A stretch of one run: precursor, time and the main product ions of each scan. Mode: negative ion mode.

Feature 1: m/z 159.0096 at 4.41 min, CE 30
159.0102 (100), 101.0035 (19), 130.9822 (16), 100.0067 (9), 97.0644 (6), 114.9874 (5), 57.0333 (4), 141.8672 (3), 55.0662 (2)

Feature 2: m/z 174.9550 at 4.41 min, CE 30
146.9592 (100), 101.0036 (35), 100.0077 (16), 146.0255 (13), 145.0287 (10), 130.9422 (8), 118.9648 (7), 72.9916 (4)

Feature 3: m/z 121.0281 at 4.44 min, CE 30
121.0281 (100), 71.6914 (6), 92.5413 (4), 59.4796 (4), 70.2527 (4), 66.6132 (3), 110.2492 (3)

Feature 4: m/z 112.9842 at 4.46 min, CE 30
68.9942 (100), 112.9837 (5)

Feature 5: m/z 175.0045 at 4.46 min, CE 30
146.9592 (100), 101.0036 (36), 100.0078 (20), 146.0257 (19), 145.0284 (10), 118.9645 (8), 131.0149 (7), 75.0074 (3)

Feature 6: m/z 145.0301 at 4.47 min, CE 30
145.0302 (100), 87.0245 (35), 101.0036 (14), 72.0758 (11)

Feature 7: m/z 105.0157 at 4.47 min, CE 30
70.7468 (100), 105.0178 (94), 72.9916 (48), 90.4667 (28), 58.8250 (23)

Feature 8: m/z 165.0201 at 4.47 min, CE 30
136.9304 (100), 121.0280 (33), 96.9683 (32), 163.0056 (22), 89.0033 (17), 78.9574 (16), 147.0437 (16), 75.0074 (9), 72.0074 (8), 72.9508 (7), 82.9476 (6)

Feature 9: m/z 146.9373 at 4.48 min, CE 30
71.2381 (100), 103.8156 (58), 106.5054 (55), 87.3038 (54), 115.2733 (54), 72.9479 (52), 96.8832 (52)

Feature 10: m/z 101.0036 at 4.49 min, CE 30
101.0036 (100), 71.2244 (16), 63.8559 (9), 57.7467 (9), 65.9068 (8)

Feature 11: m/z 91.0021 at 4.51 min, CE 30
69.9083 (100), 57.6091 (17), 55.6172 (17)

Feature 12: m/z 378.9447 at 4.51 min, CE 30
306.9898 (100), 271.0136 (87), 160.8403 (9), 120.9007 (8), 307.9975 (6), 272.0195 (5), 269.0182 (5), 212.9058 (4), 204.9240 (4)

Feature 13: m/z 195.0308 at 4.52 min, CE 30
160.8402 (100), 89.0034 (6), 130.9908 (6)

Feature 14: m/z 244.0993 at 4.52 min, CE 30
244.0980 (100), 172.0768 (46), 226.0894 (10), 130.0856 (10), 171.0813 (9), 200.1080 (4), 183.1123 (3), 71.0123 (3), 227.1021 (3), 173.0809 (2), 210.0749 (2), 87.0074 (2), 113.0338 (2), 225.0931 (1), 140.0702 (1)

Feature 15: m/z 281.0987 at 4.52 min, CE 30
61.9871 (100), 244.0977 (11), 88.0388 (4), 218.1012 (3)

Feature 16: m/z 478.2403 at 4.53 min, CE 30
259.1295 (100), 241.1192 (93), 130.0855 (57), 128.0344 (15), 197.1291 (11), 218.1043 (7), 242.1241 (7), 77.0014 (5), 315.7487 (5), 445.6778 (5), 260.1339 (5), 164.8691 (5), 58.9227 (4), 65.0489 (4)

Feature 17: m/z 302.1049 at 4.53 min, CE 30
226.0892 (100), 75.0074 (30), 225.0935 (17), 88.0387 (9), 218.1013 (9), 199.9867 (9), 69.8880 (9), 227.0923 (5), 299.0113 (4), 82.9526 (3)

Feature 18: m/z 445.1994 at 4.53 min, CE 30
226.0894 (100), 218.1013 (37), 88.0389 (22), 225.0930 (16), 146.0809 (6), 227.0923 (5), 427.1180 (3)

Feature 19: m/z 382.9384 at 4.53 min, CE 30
271.0134 (100), 308.9887 (79), 306.9894 (38), 272.0188 (33), 307.9968 (18), 309.9910 (10), 164.8349 (10), 78.9574 (8), 120.9006 (6), 122.8983 (5), 273.0220 (4), 162.8380 (4), 271.7981 (3), 265.7796 (3)

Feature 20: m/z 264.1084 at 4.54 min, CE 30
264.1102 (100), 131.0123 (49), 105.0546 (19), 88.0388 (17), 151.9814 (17), 156.9610 (17)

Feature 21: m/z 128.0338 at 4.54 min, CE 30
128.0344 (100), 71.1043 (76), 93.5689 (28), 61.9519 (27), 58.8627 (27), 115.7845 (25)

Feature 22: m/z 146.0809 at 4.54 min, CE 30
101.0036 (100), 102.9472 (76), 98.3986 (64), 60.7195 (64), 72.6022 (60), 63.4426 (50)

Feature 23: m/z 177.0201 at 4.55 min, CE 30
101.0036 (100), 78.9574 (49), 158.9247 (20), 175.0040 (20), 146.0259 (17), 100.0069 (13), 113.0007 (5), 131.0137 (5), 92.9938 (4)

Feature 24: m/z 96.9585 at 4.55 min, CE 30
96.9584 (100), 78.9574 (66), 79.9556 (4)

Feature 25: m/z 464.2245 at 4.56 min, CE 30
227.1022 (100), 130.0854 (58), 218.1043 (15), 88.0388 (14), 210.0778 (13), 183.1123 (9), 226.0894 (7), 222.1906 (6), 113.0338 (5)

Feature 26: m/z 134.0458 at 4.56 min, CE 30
134.0466 (100), 107.0349 (21), 57.9620 (6), 68.0405 (6)

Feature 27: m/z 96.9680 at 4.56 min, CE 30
78.9574 (100), 79.9558 (6)

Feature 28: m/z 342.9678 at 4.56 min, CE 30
271.0134 (100), 306.9893 (37), 120.9005 (18), 272.0199 (9), 300.1221 (7), 204.9212 (5), 70.9431 (5), 126.0179 (4), 185.0573 (4), 241.0059 (4), 269.0187 (3), 114.0551 (3), 307.9972 (3)

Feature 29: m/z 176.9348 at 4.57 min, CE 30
101.0036 (100), 78.9574 (45), 176.9346 (23), 146.0258 (22), 175.0034 (18), 100.0077 (13), 158.9247 (13), 131.0137 (7), 113.0007 (5), 141.8672 (4), 92.9938 (4), 133.0294 (3)

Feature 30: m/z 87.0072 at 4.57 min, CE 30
87.0074 (100), 71.3969 (56), 51.5392 (44), 73.3144 (43), 81.2960 (43), 56.8771 (42), 69.9116 (41), 53.4208 (40)

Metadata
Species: Homo sapiens
Acquired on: Agilent 6545 QTOF
Study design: Metabolomic profiling of triple-negative breast cancer MDA-MB-231 cells with or without knockdown of the histone demethylase KDM2B. Control (empty vector) and shKDM2B cells were compared, with four biological replicates each, in positive and negative ionization modes.
Run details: genotype: control (empty vector); material: breast cancer cells; strain: MDA-MB-231; extract: 80% methanol; chromatography: Reversed phase; Agilent InfityLab Poroshell 120 SB-C18 (100 x 2.1mm, 2.7um)
Project: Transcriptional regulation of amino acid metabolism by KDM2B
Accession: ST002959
